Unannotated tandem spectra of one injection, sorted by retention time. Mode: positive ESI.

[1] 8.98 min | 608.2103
mz[129.991]=516
mz[198.956]=475
mz[226.951]=749
mz[233.297]=451
mz[282.280]=628
mz[317.051]=999
mz[318.039]=725
mz[319.038]=500
mz[335.074]=757
mz[383.942]=467
mz[406.485]=491
mz[565.274]=491
mz[606.386]=548
mz[606.422]=516

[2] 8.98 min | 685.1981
mz[100.078]=386
mz[147.065]=865
mz[149.036]=378
mz[221.083]=462
mz[243.204]=411
mz[282.297]=487
mz[284.270]=420
mz[324.983]=411
mz[355.070]=999
mz[359.028]=621
mz[577.367]=436
mz[586.909]=411
mz[655.920]=436
mz[683.628]=503

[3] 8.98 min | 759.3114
mz[158.964]=402
mz[173.077]=611
mz[197.977]=470
mz[216.921]=484
mz[226.954]=701
mz[265.953]=402
mz[506.373]=410
mz[518.331]=529
mz[535.320]=797
mz[536.304]=440
mz[647.451]=999
mz[648.454]=991
mz[649.440]=447
mz[757.476]=559

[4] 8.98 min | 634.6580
mz[129.991]=182
mz[158.960]=353
mz[216.918]=171
mz[226.950]=999
mz[230.941]=200
mz[252.867]=171
mz[303.743]=175
mz[311.297]=200
mz[325.267]=175
mz[391.750]=167
mz[533.849]=167
mz[598.402]=212
mz[627.750]=197
mz[632.942]=249

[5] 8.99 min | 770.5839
mz[158.966]=248
mz[179.001]=144
mz[186.121]=121
mz[207.109]=124
mz[226.949]=999
mz[263.109]=121
mz[266.974]=119
mz[312.146]=119
mz[362.916]=176
mz[430.901]=134
mz[572.371]=126
mz[623.415]=124
mz[767.473]=126
mz[767.649]=141

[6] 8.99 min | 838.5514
mz[135.002]=271
mz[157.872]=220
mz[158.963]=556
mz[226.954]=999
mz[227.960]=233
mz[242.931]=202
mz[243.947]=211
mz[250.181]=215
mz[294.938]=220
mz[362.922]=220
mz[430.922]=469
mz[476.228]=211
mz[681.893]=202
mz[835.524]=215

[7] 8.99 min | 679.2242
mz[149.053]=385
mz[158.899]=307
mz[158.961]=335
mz[241.119]=393
mz[255.170]=314
mz[281.047]=328
mz[342.187]=300
mz[429.085]=321
mz[474.323]=514
mz[495.274]=335
mz[610.433]=314
mz[666.621]=371
mz[676.488]=435
mz[677.458]=999

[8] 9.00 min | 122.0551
mz[105.053]=160
mz[105.948]=137
mz[106.065]=999
mz[107.073]=867
mz[120.082]=184

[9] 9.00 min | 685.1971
mz[239.091]=629
mz[247.929]=520
mz[261.906]=469
mz[262.109]=469
mz[270.976]=520
mz[341.023]=999
mz[343.024]=559
mz[355.075]=460
mz[361.032]=450
mz[362.931]=559
mz[418.258]=479
mz[516.328]=460
mz[538.805]=629
mz[553.334]=500

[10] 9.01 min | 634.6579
mz[158.962]=999
mz[175.952]=169
mz[226.951]=779
mz[227.950]=251
mz[281.231]=143
mz[282.173]=137
mz[298.910]=143
mz[304.208]=162
mz[311.295]=302
mz[325.971]=134
mz[395.395]=137
mz[631.435]=172
mz[631.842]=159
mz[632.578]=143

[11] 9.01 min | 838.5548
mz[129.985]=130
mz[158.962]=286
mz[160.912]=170
mz[161.152]=156
mz[163.948]=182
mz[200.957]=153
mz[204.943]=136
mz[226.951]=999
mz[227.958]=147
mz[228.958]=150
mz[294.143]=133
mz[362.924]=456
mz[371.169]=144
mz[430.917]=202

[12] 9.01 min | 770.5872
mz[106.954]=123
mz[132.991]=136
mz[142.919]=123
mz[158.966]=419
mz[226.951]=999
mz[229.064]=180
mz[294.944]=267
mz[430.901]=128
mz[431.964]=151
mz[437.187]=121
mz[469.978]=182
mz[582.400]=116
mz[700.047]=113
mz[750.460]=128

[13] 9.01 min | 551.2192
mz[109.935]=746
mz[283.258]=999
mz[284.257]=518
mz[298.342]=650
mz[305.369]=493
mz[359.140]=505
mz[397.249]=590
mz[481.260]=974
mz[504.355]=565
mz[518.329]=565
mz[518.855]=626
mz[548.341]=554
mz[549.368]=770
mz[549.418]=854

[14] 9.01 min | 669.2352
mz[101.028]=542
mz[158.964]=999
mz[226.946]=837
mz[244.127]=466
mz[250.301]=438
mz[283.261]=961
mz[284.267]=913
mz[298.986]=495
mz[311.295]=980
mz[429.053]=504
mz[475.165]=447
mz[535.042]=466
mz[667.553]=657
mz[667.728]=514

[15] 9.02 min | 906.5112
mz[158.965]=466
mz[226.112]=122
mz[226.952]=999
mz[294.944]=220
mz[321.088]=115
mz[326.324]=117
mz[355.157]=110
mz[362.924]=177
mz[411.202]=120
mz[430.918]=318
mz[431.914]=115
mz[447.897]=124
mz[486.367]=110
mz[498.883]=124

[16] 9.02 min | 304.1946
mz[162.040]=265
mz[185.162]=194
mz[206.794]=175
mz[211.231]=147
mz[212.234]=999
mz[213.246]=189
mz[216.089]=66
mz[248.123]=232
mz[258.100]=104
mz[259.134]=166
mz[273.137]=194
mz[275.121]=142
mz[275.150]=142

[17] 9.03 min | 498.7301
mz[157.997]=147
mz[158.964]=999
mz[163.065]=205
mz[176.970]=211
mz[226.948]=301
mz[255.221]=218
mz[294.228]=243
mz[304.136]=179
mz[328.081]=160
mz[329.394]=218
mz[334.729]=237
mz[455.303]=205
mz[461.110]=205
mz[496.828]=154

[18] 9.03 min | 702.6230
mz[123.944]=119
mz[158.963]=366
mz[162.045]=108
mz[191.124]=123
mz[226.954]=999
mz[227.947]=141
mz[252.883]=108
mz[301.217]=104
mz[315.069]=117
mz[343.898]=108
mz[362.926]=108
mz[371.166]=115
mz[463.310]=108
mz[669.495]=187

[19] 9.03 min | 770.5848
mz[106.952]=120
mz[108.079]=372
mz[158.965]=192
mz[179.001]=115
mz[184.110]=130
mz[197.004]=122
mz[226.952]=999
mz[227.945]=120
mz[294.936]=152
mz[335.228]=132
mz[362.923]=362
mz[371.155]=185
mz[430.918]=135
mz[500.916]=117

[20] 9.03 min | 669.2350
mz[158.969]=410
mz[198.965]=160
mz[226.949]=522
mz[243.939]=154
mz[283.263]=932
mz[294.932]=154
mz[311.295]=999
mz[312.292]=365
mz[347.169]=144
mz[490.066]=176
mz[622.979]=186
mz[666.217]=147
mz[666.705]=163
mz[667.580]=173

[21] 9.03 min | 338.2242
mz[135.002]=655
mz[135.108]=689
mz[136.003]=672
mz[153.129]=431
mz[172.168]=758
mz[215.826]=551
mz[296.291]=844
mz[303.345]=999
mz[321.306]=603
mz[323.160]=758
mz[324.783]=344

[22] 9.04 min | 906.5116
mz[158.964]=415
mz[226.952]=999
mz[257.289]=111
mz[265.958]=126
mz[294.937]=212
mz[328.297]=121
mz[351.185]=109
mz[362.929]=299
mz[363.931]=114
mz[396.877]=134
mz[430.917]=195
mz[519.377]=114
mz[634.883]=119
mz[903.603]=114

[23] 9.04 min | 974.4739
mz[140.036]=348
mz[158.965]=522
mz[225.015]=322
mz[226.950]=670
mz[277.105]=297
mz[308.165]=342
mz[346.264]=297
mz[362.928]=477
mz[430.913]=999
mz[498.905]=419
mz[502.895]=354
mz[606.409]=297
mz[749.458]=387
mz[972.717]=322

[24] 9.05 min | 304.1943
mz[121.093]=396
mz[157.947]=319
mz[192.149]=465
mz[192.914]=379
mz[212.234]=999
mz[213.246]=258
mz[214.239]=474
mz[260.263]=276
mz[261.118]=362
mz[262.142]=190
mz[263.164]=517
mz[294.099]=103
mz[302.174]=241

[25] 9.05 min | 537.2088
mz[103.960]=789
mz[164.010]=806
mz[172.032]=859
mz[226.957]=771
mz[239.084]=771
mz[282.277]=841
mz[284.341]=824
mz[315.263]=754
mz[338.007]=859
mz[358.285]=982
mz[369.201]=894
mz[425.925]=999
mz[451.172]=736
mz[466.803]=982

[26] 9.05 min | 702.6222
mz[105.059]=175
mz[106.951]=156
mz[158.963]=644
mz[226.953]=999
mz[227.023]=221
mz[227.948]=175
mz[303.962]=164
mz[339.285]=172
mz[669.447]=248
mz[669.978]=168
mz[670.454]=198
mz[690.120]=183
mz[699.495]=179
mz[700.959]=175

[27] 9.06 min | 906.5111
mz[129.988]=97
mz[158.965]=593
mz[160.975]=93
mz[205.871]=123
mz[226.951]=999
mz[243.940]=97
mz[273.696]=93
mz[294.940]=161
mz[343.138]=97
mz[362.924]=288
mz[430.914]=193
mz[553.320]=131
mz[825.963]=99
mz[903.612]=110

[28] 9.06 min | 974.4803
mz[158.963]=210
mz[226.271]=121
mz[226.951]=999
mz[242.931]=109
mz[243.947]=105
mz[281.155]=111
mz[294.932]=156
mz[351.099]=185
mz[362.921]=206
mz[430.911]=220
mz[498.897]=152
mz[566.891]=115
mz[619.516]=107
mz[913.647]=130

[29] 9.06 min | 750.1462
mz[129.987]=175
mz[226.947]=268
mz[325.135]=179
mz[411.101]=175
mz[450.158]=175
mz[467.862]=212
mz[680.570]=186
mz[693.348]=265
mz[695.311]=201
mz[695.344]=212
mz[709.378]=999
mz[710.382]=328
mz[711.381]=679
mz[712.384]=403

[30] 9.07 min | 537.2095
mz[107.978]=488
mz[156.074]=546
mz[197.964]=581
mz[207.106]=592
mz[219.809]=476
mz[369.201]=999
mz[369.206]=790
mz[375.176]=476
mz[424.247]=546
mz[444.879]=500
mz[496.254]=511
mz[512.285]=639
mz[533.561]=604
mz[535.512]=627

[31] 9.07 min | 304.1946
mz[147.010]=119
mz[162.106]=321
mz[212.235]=999
mz[213.002]=101
mz[213.243]=257
mz[247.149]=376
mz[258.228]=165
mz[259.125]=385
mz[260.135]=275
mz[275.147]=422
mz[302.185]=302

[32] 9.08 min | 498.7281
mz[136.112]=140
mz[158.963]=605
mz[159.967]=195
mz[162.941]=190
mz[172.119]=182
mz[208.935]=135
mz[226.949]=999
mz[227.951]=127
mz[252.867]=182
mz[255.237]=186
mz[319.984]=148
mz[330.218]=123
mz[391.172]=114
mz[494.539]=165

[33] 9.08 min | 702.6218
mz[121.986]=102
mz[123.121]=95
mz[145.960]=93
mz[156.985]=88
mz[158.964]=635
mz[159.969]=84
mz[226.950]=999
mz[244.133]=97
mz[301.203]=80
mz[304.162]=82
mz[463.314]=95
mz[542.878]=106
mz[564.685]=101
mz[700.375]=134

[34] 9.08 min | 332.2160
mz[97.104]=455
mz[119.087]=841
mz[120.927]=267
mz[140.838]=366
mz[143.188]=504
mz[171.102]=396
mz[202.164]=336
mz[211.211]=475
mz[227.068]=475
mz[240.268]=999
mz[241.275]=386
mz[242.261]=386
mz[301.151]=277
mz[330.298]=475

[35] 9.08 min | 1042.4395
mz[158.963]=331
mz[172.043]=132
mz[226.951]=999
mz[362.926]=304
mz[403.958]=130
mz[430.917]=563
mz[431.928]=116
mz[437.868]=109
mz[497.984]=107
mz[499.909]=107
mz[675.051]=109
mz[702.859]=114
mz[745.839]=111
mz[973.704]=111

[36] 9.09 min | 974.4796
mz[111.012]=174
mz[158.966]=324
mz[226.952]=999
mz[243.948]=190
mz[253.187]=187
mz[310.819]=190
mz[327.955]=162
mz[333.104]=268
mz[351.099]=177
mz[362.924]=622
mz[430.911]=666
mz[498.900]=408
mz[566.900]=174
mz[670.204]=168

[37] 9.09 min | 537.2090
mz[158.967]=562
mz[191.127]=602
mz[211.208]=671
mz[230.926]=616
mz[318.807]=589
mz[335.163]=808
mz[369.214]=643
mz[384.669]=589
mz[403.170]=589
mz[414.960]=602
mz[488.833]=562
mz[503.806]=602
mz[534.407]=712
mz[534.844]=999

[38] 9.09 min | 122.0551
mz[105.055]=224
mz[106.065]=999
mz[107.074]=537
mz[108.077]=462
mz[120.079]=229

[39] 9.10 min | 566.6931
mz[117.088]=177
mz[158.964]=730
mz[163.002]=165
mz[184.891]=201
mz[226.951]=999
mz[227.956]=445
mz[298.990]=169
mz[311.282]=156
mz[428.905]=148
mz[496.329]=169
mz[563.376]=373
mz[563.616]=173
mz[564.372]=173
mz[565.129]=229

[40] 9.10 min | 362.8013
mz[114.855]=311
mz[145.863]=36
mz[149.034]=311
mz[158.962]=999
mz[226.947]=644
mz[238.254]=333
mz[240.277]=253

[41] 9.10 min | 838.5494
mz[95.011]=115
mz[101.901]=92
mz[115.062]=94
mz[158.966]=410
mz[226.952]=999
mz[227.954]=166
mz[294.937]=273
mz[296.901]=89
mz[327.166]=90
mz[350.272]=83
mz[351.085]=89
mz[362.926]=366
mz[430.915]=569
mz[498.910]=89

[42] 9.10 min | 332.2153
mz[118.075]=327
mz[129.990]=354
mz[167.995]=274
mz[213.153]=239
mz[240.269]=999
mz[241.277]=637
mz[261.070]=283
mz[271.813]=44
mz[274.099]=318
mz[304.087]=690

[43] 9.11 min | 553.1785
mz[129.990]=422
mz[162.938]=394
mz[182.138]=385
mz[226.953]=449
mz[298.343]=697
mz[329.242]=403
mz[498.606]=477
mz[507.297]=422
mz[531.650]=376
mz[550.562]=394
mz[550.630]=999
mz[551.353]=403
mz[551.381]=385
mz[551.634]=806

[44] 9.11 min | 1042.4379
mz[158.967]=328
mz[226.953]=999
mz[227.957]=152
mz[270.005]=155
mz[283.885]=145
mz[362.931]=430
mz[430.918]=414
mz[431.871]=148
mz[431.922]=216
mz[498.899]=492
mz[566.882]=315
mz[566.924]=145
mz[663.904]=158
mz[719.849]=145

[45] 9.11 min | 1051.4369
mz[162.982]=22
mz[218.916]=22
mz[226.952]=46
mz[314.765]=19
mz[398.933]=21
mz[422.879]=19
mz[446.891]=21
mz[506.114]=20
mz[537.283]=23
mz[537.394]=999
mz[538.399]=374
mz[539.393]=125
mz[540.389]=36
mz[596.783]=20

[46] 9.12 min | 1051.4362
mz[158.963]=24
mz[226.950]=28
mz[338.226]=15
mz[362.930]=20
mz[369.193]=23
mz[369.203]=17
mz[430.916]=23
mz[489.783]=19
mz[537.394]=999
mz[537.504]=17
mz[537.730]=14
mz[538.323]=14
mz[538.396]=339
mz[539.399]=101

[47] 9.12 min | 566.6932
mz[96.912]=107
mz[130.048]=109
mz[158.963]=907
mz[192.126]=116
mz[226.950]=999
mz[228.964]=109
mz[278.930]=116
mz[286.038]=107
mz[287.815]=119
mz[536.064]=131
mz[542.071]=119
mz[563.379]=361
mz[564.381]=143
mz[565.131]=124

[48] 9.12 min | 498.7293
mz[145.863]=215
mz[158.964]=999
mz[162.941]=202
mz[172.040]=138
mz[184.888]=254
mz[204.095]=194
mz[226.949]=474
mz[227.938]=194
mz[252.870]=241
mz[296.092]=168
mz[334.256]=177
mz[365.098]=151
mz[366.891]=177
mz[442.254]=198

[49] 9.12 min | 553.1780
mz[216.915]=425
mz[226.957]=354
mz[298.347]=716
mz[352.006]=277
mz[369.224]=303
mz[393.718]=322
mz[484.280]=322
mz[516.310]=303
mz[550.624]=999
mz[550.823]=432
mz[551.362]=580
mz[551.390]=277
mz[551.407]=361
mz[551.630]=896

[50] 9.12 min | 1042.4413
mz[158.969]=121
mz[192.005]=123
mz[209.842]=118
mz[226.952]=999
mz[242.914]=126
mz[305.112]=118
mz[362.925]=467
mz[422.903]=134
mz[430.915]=393
mz[431.955]=121
mz[454.861]=147
mz[516.337]=139
mz[528.135]=123
mz[1039.722]=121

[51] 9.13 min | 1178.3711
mz[158.972]=185
mz[226.952]=999
mz[362.928]=625
mz[383.097]=189
mz[430.916]=625
mz[498.902]=334
mz[500.911]=236
mz[533.238]=205
mz[537.392]=586
mz[537.484]=228
mz[538.408]=429
mz[566.878]=315
mz[651.920]=185
mz[702.871]=319

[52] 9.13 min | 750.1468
mz[249.184]=165
mz[260.989]=148
mz[432.137]=148
mz[458.830]=159
mz[693.332]=319
mz[695.090]=168
mz[695.352]=203
mz[696.341]=151
mz[709.379]=999
mz[710.386]=655
mz[711.375]=307
mz[712.374]=345
mz[726.522]=148
mz[748.482]=156

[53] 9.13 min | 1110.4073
mz[158.961]=192
mz[216.930]=97
mz[226.949]=999
mz[250.143]=101
mz[362.923]=442
mz[363.933]=153
mz[385.817]=115
mz[410.149]=95
mz[417.217]=92
mz[430.913]=354
mz[541.803]=104
mz[566.895]=259
mz[636.865]=104
mz[880.929]=92

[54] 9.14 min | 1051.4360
mz[158.961]=11
mz[226.951]=16
mz[369.207]=11
mz[537.394]=999
mz[538.398]=370
mz[539.396]=117
mz[540.398]=26

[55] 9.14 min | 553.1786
mz[184.888]=372
mz[205.908]=357
mz[234.052]=350
mz[257.219]=328
mz[296.335]=357
mz[298.353]=489
mz[299.349]=321
mz[312.305]=306
mz[313.174]=394
mz[436.979]=460
mz[469.572]=335
mz[550.624]=999
mz[551.169]=314
mz[551.635]=539

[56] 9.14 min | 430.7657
mz[158.965]=999
mz[159.967]=144
mz[174.043]=153
mz[203.042]=135
mz[213.185]=118
mz[226.903]=240
mz[226.954]=175
mz[227.284]=74
mz[227.968]=144
mz[311.293]=576
mz[312.276]=140
mz[312.313]=231
mz[313.301]=179
mz[429.234]=144

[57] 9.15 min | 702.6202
mz[158.964]=531
mz[194.234]=84
mz[226.951]=999
mz[294.934]=110
mz[337.897]=81
mz[362.927]=84
mz[397.225]=70
mz[428.830]=75
mz[430.912]=83
mz[502.868]=69
mz[565.133]=108
mz[649.362]=78
mz[670.379]=80
mz[700.981]=86

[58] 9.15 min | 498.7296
mz[126.131]=130
mz[150.935]=238
mz[158.965]=999
mz[184.892]=213
mz[199.111]=217
mz[226.951]=472
mz[271.154]=163
mz[286.038]=117
mz[352.092]=180
mz[365.121]=155
mz[395.138]=180
mz[495.282]=109
mz[496.369]=117
mz[497.176]=159

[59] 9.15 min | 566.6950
mz[158.963]=999
mz[162.933]=101
mz[209.793]=79
mz[210.817]=83
mz[226.949]=801
mz[246.896]=85
mz[271.173]=103
mz[292.895]=79
mz[299.919]=93
mz[406.899]=85
mz[407.192]=83
mz[542.966]=81
mz[563.376]=220
mz[564.380]=125

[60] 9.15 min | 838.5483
mz[106.950]=78
mz[122.922]=59
mz[136.119]=84
mz[158.963]=101
mz[169.808]=57
mz[226.951]=999
mz[227.956]=99
mz[262.122]=58
mz[299.065]=66
mz[362.926]=247
mz[373.178]=59
mz[430.913]=108
mz[437.179]=63
mz[552.426]=72

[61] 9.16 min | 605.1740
mz[226.946]=169
mz[230.932]=136
mz[243.949]=117
mz[277.178]=126
mz[307.770]=157
mz[362.846]=98
mz[370.208]=102
mz[453.860]=105
mz[513.303]=122
mz[537.393]=999
mz[538.398]=434
mz[539.396]=141
mz[568.854]=110
mz[601.654]=110

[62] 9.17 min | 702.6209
mz[157.020]=177
mz[158.195]=141
mz[158.966]=575
mz[174.064]=145
mz[226.951]=999
mz[228.137]=141
mz[259.990]=151
mz[294.939]=215
mz[295.195]=161
mz[362.924]=177
mz[411.367]=151
mz[430.912]=231
mz[592.414]=145
mz[669.452]=244

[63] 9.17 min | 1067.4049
mz[226.952]=151
mz[313.187]=124
mz[330.298]=141
mz[396.829]=148
mz[457.829]=121
mz[537.393]=418
mz[538.401]=208
mz[551.400]=430
mz[552.409]=146
mz[553.369]=999
mz[553.490]=129
mz[554.368]=467
mz[555.370]=319
mz[595.791]=121

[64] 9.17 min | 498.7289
mz[123.055]=217
mz[158.963]=550
mz[162.943]=88
mz[178.913]=360
mz[211.127]=313
mz[226.953]=999
mz[229.124]=217
mz[283.261]=245
mz[304.049]=34
mz[416.891]=217
mz[454.352]=265
mz[455.052]=136
mz[495.588]=313

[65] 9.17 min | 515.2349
mz[115.024]=495
mz[143.013]=999
mz[144.025]=382
mz[174.932]=366
mz[184.896]=382
mz[187.130]=276
mz[240.267]=349
mz[296.818]=317
mz[356.918]=309
mz[442.233]=366
mz[469.257]=414
mz[512.829]=300
mz[513.330]=325
mz[513.614]=390

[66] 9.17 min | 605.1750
mz[129.989]=139
mz[155.960]=124
mz[158.964]=176
mz[226.957]=184
mz[311.307]=131
mz[315.054]=126
mz[491.243]=176
mz[537.390]=999
mz[538.296]=166
mz[538.393]=258
mz[539.389]=139
mz[540.391]=155
mz[584.347]=150
mz[590.570]=121

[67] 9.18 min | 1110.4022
mz[146.084]=289
mz[158.967]=491
mz[162.048]=277
mz[225.891]=260
mz[226.947]=999
mz[227.959]=243
mz[294.952]=335
mz[362.929]=300
mz[430.917]=895
mz[435.072]=323
mz[522.766]=318
mz[537.397]=404
mz[631.832]=254
mz[702.888]=283

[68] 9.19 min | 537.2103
mz[115.021]=698
mz[136.082]=666
mz[166.081]=999
mz[201.025]=809
mz[215.145]=635
mz[262.909]=856
mz[301.272]=840
mz[303.904]=745
mz[336.797]=698
mz[482.477]=793
mz[497.811]=650
mz[498.281]=872
mz[513.601]=714
mz[534.586]=650

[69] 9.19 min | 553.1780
mz[129.989]=297
mz[176.007]=435
mz[313.185]=351
mz[314.168]=297
mz[403.933]=297
mz[483.943]=343
mz[512.361]=374
mz[527.939]=435
mz[528.126]=297
mz[528.959]=297
mz[529.431]=435
mz[530.572]=397
mz[550.630]=999
mz[551.375]=305

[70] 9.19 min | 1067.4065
mz[156.918]=62
mz[242.925]=73
mz[281.936]=72
mz[372.167]=69
mz[397.011]=75
mz[474.549]=62
mz[488.745]=65
mz[537.394]=254
mz[538.380]=134
mz[551.422]=122
mz[553.365]=999
mz[554.372]=438
mz[555.369]=93
mz[556.364]=103

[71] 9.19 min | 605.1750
mz[129.989]=166
mz[184.899]=153
mz[197.091]=176
mz[226.951]=127
mz[271.150]=131
mz[329.235]=137
mz[537.392]=999
mz[538.402]=457
mz[539.008]=140
mz[540.379]=189
mz[557.969]=183
mz[586.639]=170
mz[602.465]=140
mz[603.435]=180

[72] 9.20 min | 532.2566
mz[115.022]=536
mz[123.941]=400
mz[128.954]=505
mz[143.020]=999
mz[145.014]=431
mz[158.955]=389
mz[161.114]=558
mz[226.957]=389
mz[252.250]=389
mz[308.790]=358
mz[329.235]=526
mz[381.105]=589
mz[428.426]=484
mz[483.404]=379

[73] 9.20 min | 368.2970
mz[110.010]=881
mz[167.080]=714
mz[187.065]=809
mz[280.843]=119
mz[281.298]=951
mz[282.264]=547
mz[324.315]=881
mz[325.329]=809
mz[353.363]=999

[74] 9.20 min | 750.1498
mz[232.140]=289
mz[251.082]=383
mz[367.360]=358
mz[437.171]=289
mz[537.404]=452
mz[537.498]=314
mz[538.395]=320
mz[639.308]=352
mz[693.342]=314
mz[695.384]=314
mz[709.385]=999
mz[710.386]=855
mz[710.429]=383
mz[711.376]=704

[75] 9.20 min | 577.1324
mz[158.979]=387
mz[168.940]=395
mz[202.059]=310
mz[226.953]=534
mz[240.963]=999
mz[242.955]=318
mz[302.216]=380
mz[402.730]=387
mz[409.148]=410
mz[411.143]=380
mz[495.783]=310
mz[546.278]=387
mz[555.335]=434
mz[575.378]=333

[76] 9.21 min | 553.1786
mz[157.018]=586
mz[160.037]=478
mz[212.973]=478
mz[216.947]=500
mz[284.864]=489
mz[298.350]=684
mz[313.174]=521
mz[320.846]=467
mz[365.299]=478
mz[447.118]=662
mz[504.378]=456
mz[550.633]=999
mz[551.360]=956
mz[551.621]=912

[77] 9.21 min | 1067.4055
mz[226.953]=125
mz[306.887]=50
mz[369.209]=51
mz[376.870]=55
mz[444.870]=52
mz[465.226]=59
mz[537.337]=53
mz[537.390]=165
mz[538.395]=98
mz[551.409]=90
mz[553.367]=999
mz[554.373]=411
mz[555.381]=243
mz[556.372]=136

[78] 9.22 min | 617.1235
mz[107.088]=510
mz[142.926]=584
mz[146.940]=999
mz[162.936]=712
mz[180.943]=648
mz[216.979]=595
mz[240.961]=839
mz[262.037]=531
mz[275.067]=542
mz[311.298]=584
mz[409.127]=521
mz[410.153]=574
mz[572.967]=542
mz[577.326]=914

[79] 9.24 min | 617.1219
mz[134.939]=610
mz[170.938]=728
mz[220.990]=449
mz[231.849]=449
mz[233.005]=559
mz[240.960]=677
mz[269.883]=432
mz[287.075]=508
mz[409.127]=940
mz[411.154]=559
mz[411.976]=423
mz[488.343]=491
mz[569.337]=432
mz[577.326]=999

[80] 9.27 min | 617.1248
mz[136.935]=471
mz[146.939]=405
mz[170.976]=462
mz[218.951]=424
mz[221.082]=424
mz[240.956]=999
mz[243.129]=414
mz[274.071]=414
mz[387.280]=480
mz[409.158]=490
mz[577.294]=414
mz[577.338]=603
mz[579.336]=631
mz[601.077]=490

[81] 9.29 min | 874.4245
mz[158.967]=166
mz[174.934]=147
mz[221.974]=121
mz[233.260]=121
mz[243.940]=118
mz[275.916]=121
mz[296.979]=134
mz[336.336]=156
mz[423.013]=166
mz[440.113]=128
mz[537.239]=156
mz[537.391]=999
mz[538.388]=198
mz[631.796]=128

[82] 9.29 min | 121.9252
mz[105.069]=526
mz[106.061]=999
mz[107.072]=516
mz[119.859]=440

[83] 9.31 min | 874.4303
mz[227.950]=197
mz[239.924]=240
mz[285.886]=218
mz[288.831]=202
mz[320.874]=218
mz[333.811]=213
mz[407.741]=213
mz[518.758]=207
mz[537.385]=999
mz[537.524]=218
mz[538.332]=197
mz[538.390]=726
mz[539.388]=235
mz[871.560]=207

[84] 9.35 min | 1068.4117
mz[146.070]=395
mz[155.994]=310
mz[226.955]=294
mz[265.951]=403
mz[314.177]=356
mz[368.795]=263
mz[537.402]=674
mz[538.396]=310
mz[553.375]=999
mz[554.382]=294
mz[555.366]=534
mz[561.684]=294
mz[637.793]=294
mz[658.747]=271

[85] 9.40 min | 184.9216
mz[97.968]=250
mz[98.961]=999
mz[100.957]=256
mz[101.945]=232
mz[112.937]=268
mz[114.946]=262
mz[116.952]=357
mz[116.974]=553
mz[118.965]=458
mz[119.970]=399
mz[126.963]=375
mz[128.962]=458
mz[148.971]=244
mz[157.077]=262

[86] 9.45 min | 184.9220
mz[98.963]=375
mz[100.956]=232
mz[101.949]=999
mz[116.948]=524
mz[116.971]=668
mz[117.966]=276
mz[120.946]=226
mz[126.967]=270
mz[130.951]=287
mz[131.969]=232
mz[132.965]=243
mz[153.021]=237
mz[155.060]=469
mz[158.956]=226

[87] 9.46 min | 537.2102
mz[214.916]=999
mz[292.793]=514
mz[316.756]=637
mz[336.742]=438
mz[347.287]=523
mz[360.760]=428
mz[383.303]=675
mz[395.470]=552
mz[420.765]=400
mz[431.310]=485
mz[442.317]=476
mz[444.794]=409
mz[488.291]=476
mz[490.960]=419

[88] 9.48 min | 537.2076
mz[129.101]=650
mz[160.993]=650
mz[194.951]=682
mz[214.915]=793
mz[312.196]=824
mz[322.935]=745
mz[362.346]=999
mz[385.348]=809
mz[424.841]=761
mz[439.237]=650
mz[450.306]=745
mz[453.114]=745
mz[473.782]=666
mz[480.813]=824

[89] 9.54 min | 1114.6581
mz[120.157]=88
mz[156.980]=85
mz[172.971]=85
mz[193.027]=90
mz[194.034]=999
mz[195.040]=178
mz[196.034]=497
mz[197.036]=182
mz[204.009]=110
mz[417.965]=124
mz[512.031]=88
mz[763.618]=106
mz[804.086]=155
mz[964.630]=103

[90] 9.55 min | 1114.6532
mz[122.107]=111
mz[153.972]=114
mz[178.022]=77
mz[179.011]=93
mz[192.836]=74
mz[193.968]=77
mz[194.034]=999
mz[195.032]=111
mz[196.033]=255
mz[197.029]=74
mz[204.026]=75
mz[206.027]=137
mz[795.172]=84
mz[923.007]=90

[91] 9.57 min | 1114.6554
mz[106.864]=73
mz[178.006]=71
mz[192.016]=194
mz[193.921]=86
mz[194.034]=999
mz[194.071]=102
mz[195.053]=81
mz[196.032]=563
mz[202.008]=88
mz[204.027]=111
mz[206.025]=69
mz[543.198]=80
mz[645.695]=107
mz[780.497]=69

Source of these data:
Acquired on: maXis
Run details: method: Bruker maXis qTOF, positive ESI, C18 reversed phase LC-MS/MS; material: natural product library compound MLS000697746; run type: standard
Dataset: NIH Natural Products Library
